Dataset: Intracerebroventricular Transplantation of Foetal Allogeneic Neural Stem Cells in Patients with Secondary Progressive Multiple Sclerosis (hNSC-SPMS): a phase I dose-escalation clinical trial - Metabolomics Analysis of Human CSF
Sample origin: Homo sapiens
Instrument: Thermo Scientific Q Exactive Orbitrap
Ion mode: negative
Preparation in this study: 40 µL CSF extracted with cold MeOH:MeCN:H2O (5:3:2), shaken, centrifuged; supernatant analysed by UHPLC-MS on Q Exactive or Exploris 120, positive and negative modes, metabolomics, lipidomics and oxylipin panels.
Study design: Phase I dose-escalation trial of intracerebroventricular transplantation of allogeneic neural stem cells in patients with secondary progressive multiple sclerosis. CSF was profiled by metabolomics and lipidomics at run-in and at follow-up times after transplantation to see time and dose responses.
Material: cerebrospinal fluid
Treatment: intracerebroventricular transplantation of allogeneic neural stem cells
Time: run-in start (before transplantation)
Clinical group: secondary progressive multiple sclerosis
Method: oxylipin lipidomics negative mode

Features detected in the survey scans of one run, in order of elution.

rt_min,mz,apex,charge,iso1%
5.79,571.1119,5.0e4,-,-
5.79,641.0142,4.3e4,-,-
5.79,773.2038,4.1e4,-,-
5.79,523.3274,3.7e4,-,-
5.79,774.2050,3.4e4,-,-
5.79,736.0639,2.0e4,-,-
5.79,165.2612,1.9e5,-,-
5.79,642.1076,1.7e5,-,-
5.79,239.4448,6.1e4,-,-
5.79,431.0165,2.2e4,-,-
5.80,490.9965,1.4e5,1,48
5.80,734.0958,1.4e5,1,66
5.80,164.8206,1.3e5,-,-
5.80,169.0337,4.2e4,-,-
5.80,238.6772,3.4e4,-,-
5.80,222.6836,3.0e4,-,-
5.80,756.1146,7.7e4,-,-
5.80,757.1144,6.9e4,1,76
5.80,587.5078,2.9e4,-,-
5.80,152.0535,2.9e4,-,-
5.80,755.1332,2.8e4,-,-
5.81,447.0641,1.2e5,1,30
5.81,357.0139,1.0e5,1,33
5.81,403.3064,9.2e4,-,-
5.81,613.5420,8.6e4,-,-
5.81,283.2642,6.6e4,-,-
5.81,281.2486,6.2e4,-,-
5.81,584.0469,5.1e4,-,-
5.82,667.1415,1.8e5,1,57
5.82,685.1518,1.4e5,1,68
5.82,721.1287,9.8e4,-,-
5.82,283.0859,7.9e4,-,-
5.82,723.1254,6.5e4,1,42
5.82,565.1091,3.0e4,-,-
5.82,566.0173,2.6e4,-,-
5.82,797.1267,1.4e5,1,54
5.82,793.1696,1.4e5,1,72
5.82,223.3745,7.4e4,-,-
5.82,222.6795,6.9e4,-,-
5.82,238.6730,5.8e4,-,-
5.82,206.9963,4.5e4,-,-
5.83,715.1259,1.6e5,1,62
5.83,761.1499,1.3e5,1,74
5.84,625.1487,2.1e5,1,55
5.84,579.0699,1.7e5,1,55
5.84,655.0673,9.1e4,1,58
5.84,581.1050,7.1e4,1,42
5.84,565.0160,4.4e4,-,-
5.84,243.0531,4.4e4,-,-
5.84,463.0591,3.3e4,-,-
5.84,641.0145,2.3e4,-,-
5.85,657.1585,2.4e5,-,-
5.85,519.1034,3.1e5,1,47
5.85,713.0544,3.9e4,1,56
5.85,659.1581,3.6e4,-,-
5.85,182.0351,2.4e4,-,-
5.85,250.1558,2.3e4,-,-
5.86,656.0885,4.5e4,-,-
5.86,750.1344,3.0e4,-,-
5.86,223.1195,2.4e4,-,-
5.86,141.0294,2.1e4,-,-
5.87,239.4450,2.1e4,-,-
5.87,171.0302,3.0e4,-,-
5.87,171.0554,2.6e4,-,-
5.88,779.1160,1.4e5,-,-
5.88,780.1170,1.1e5,-,-
5.88,781.1148,1.1e5,1,60
5.88,283.2642,9.9e4,-,-
5.88,196.0720,2.5e4,-,-
5.88,177.0409,2.2e4,-,-
5.89,227.1033,1.9e4,-,-
5.90,653.0865,3.0e5,1,58
5.90,567.0884,2.6e5,1,46
5.90,719.1494,1.9e5,1,64
5.90,752.1945,8.4e4,-,-
5.90,563.1295,7.0e4,-,-
5.90,753.1953,6.9e4,1,77
5.90,723.1468,5.7e4,-,-
5.90,773.2063,5.7e4,1,62
5.90,767.2084,5.1e4,-,-
5.90,766.2093,4.7e4,-,-
5.90,115.0136,2.6e4,-,-
5.90,114.0084,2.1e4,-,-
5.90,658.1589,8.7e4,-,-
5.90,122.0109,2.2e4,-,-
5.90,174.0412,2.2e4,-,-
5.90,191.0567,2.1e4,-,-
5.91,713.1472,3.2e4,-,-
5.91,127.0388,2.1e4,-,-
5.91,667.1417,7.0e4,-,-
5.91,226.0729,2.2e4,-,-
5.91,359.0840,2.2e4,-,-
5.92,159.0407,2.5e4,-,-
5.92,187.0505,2.1e4,-,-
5.93,449.3124,2.9e4,-,-
5.94,265.1557,2.0e4,-,-
5.94,189.0410,1.9e4,-,-
5.94,165.2608,2.1e4,-,-
5.94,205.0612,2.1e4,-,-
5.96,767.5316,4.1e4,-,-
5.96,135.0664,2.7e4,-,-
5.96,176.0709,2.1e4,-,-
5.97,491.3594,5.3e4,-,-
5.98,781.5476,4.7e4,-,-
5.98,297.1531,2.3e4,-,-
5.98,239.0933,1.9e4,-,-
5.98,795.5636,4.5e4,-,-
5.98,202.0728,2.0e4,-,-
5.99,769.5475,4.3e4,-,-
5.99,473.4001,2.7e4,-,-
5.99,225.0073,2.0e4,-,-
5.99,141.0546,2.0e4,-,-
6.00,465.3042,2.6e4,-,-
6.01,497.0927,3.7e4,-,-
6.01,147.0382,2.4e4,-,-
6.01,511.2340,2.4e4,-,-
6.01,112.0754,2.4e4,-,-
6.01,155.0896,2.1e4,-,-
6.01,114.0741,2.1e4,-,-
6.02,159.0402,2.6e4,-,-
6.03,156.0194,2.2e4,-,-
6.03,120.0272,2.8e4,-,-
6.03,224.1286,2.7e4,-,-
6.03,228.0776,2.1e4,-,-
6.04,256.1301,2.0e4,-,-
6.05,113.0231,2.2e4,-,-
6.05,141.0296,2.0e4,-,-
6.05,126.0184,2.9e4,-,-
6.05,189.0410,2.1e4,-,-
6.06,173.0348,2.9e4,-,-
6.06,256.1203,2.4e4,-,-
6.06,134.0110,2.2e4,-,-
6.07,202.1078,2.1e4,-,-
6.09,187.0505,2.2e4,-,-
6.10,141.0296,2.1e4,-,-
6.11,223.3755,2.9e4,-,-
6.11,165.2611,2.6e4,-,-
6.11,154.0275,2.6e4,-,-
6.11,160.0699,2.2e4,-,-
6.11,201.0663,1.9e4,-,-
6.12,256.1301,2.1e4,-,-
6.14,128.0116,2.0e4,-,-
6.14,220.0723,2.3e4,-,-
6.15,136.0756,2.2e4,-,-
6.15,172.0382,2.2e4,-,-
6.16,618.4774,5.5e4,1,48
6.16,160.0699,2.5e4,-,-
6.16,214.1084,2.0e4,-,-
6.16,151.0613,3.3e4,-,-
6.16,112.0754,2.4e4,-,-
6.16,256.1301,2.2e4,-,-
6.17,226.1193,2.3e4,-,-
6.17,226.0981,2.1e4,-,-
6.18,225.1604,2.2e4,-,-
6.18,224.0934,2.1e4,-,-
6.18,185.0713,2.5e4,-,-
6.18,198.0415,2.3e4,-,-
6.18,233.1291,2.2e4,-,-
6.18,159.0190,1.9e4,-,-
6.19,257.1044,2.6e4,-,-
6.19,200.0459,2.3e4,-,-
6.19,145.0586,2.1e4,-,-
6.20,176.0709,2.4e4,-,-
6.20,202.1079,2.0e4,-,-
6.20,447.0641,2.4e4,-,-
6.20,224.1035,2.4e4,-,-
6.20,267.1353,2.3e4,-,-
6.20,148.0585,2.2e4,-,-
6.21,144.0655,2.8e4,-,-
6.21,265.1558,2.8e4,-,-
6.21,253.1194,2.5e4,-,-
6.21,208.0973,2.3e4,-,-
6.21,263.1403,2.2e4,-,-
6.22,228.0775,2.3e4,-,-
6.22,233.0927,2.2e4,-,-
6.22,119.0432,2.3e4,-,-
6.22,214.0617,2.2e4,-,-
6.22,122.0109,2.1e4,-,-
6.23,155.0896,2.4e4,-,-
6.23,205.0612,2.2e4,-,-
6.24,226.0982,2.1e4,-,-
6.24,113.0231,2.1e4,-,-
6.24,120.0078,2.0e4,-,-
6.26,159.0402,2.7e4,-,-
6.26,272.1507,2.6e4,-,-
6.26,115.0136,2.5e4,-,-
6.26,150.0741,2.4e4,-,-
6.26,172.0382,2.2e4,-,-
6.26,114.0741,2.2e4,-,-
6.26,136.0756,2.0e4,-,-
6.27,186.0414,2.4e4,-,-
6.27,193.0724,2.3e4,-,-
6.27,126.0184,2.2e4,-,-
6.27,160.0699,2.3e4,-,-
6.28,108.0077,2.2e4,-,-
6.29,254.1046,2.7e4,-,-
6.30,214.1085,2.3e4,-,-
6.31,155.0896,2.5e4,-,-
6.31,294.1460,2.5e4,-,-
6.31,214.0616,2.2e4,-,-
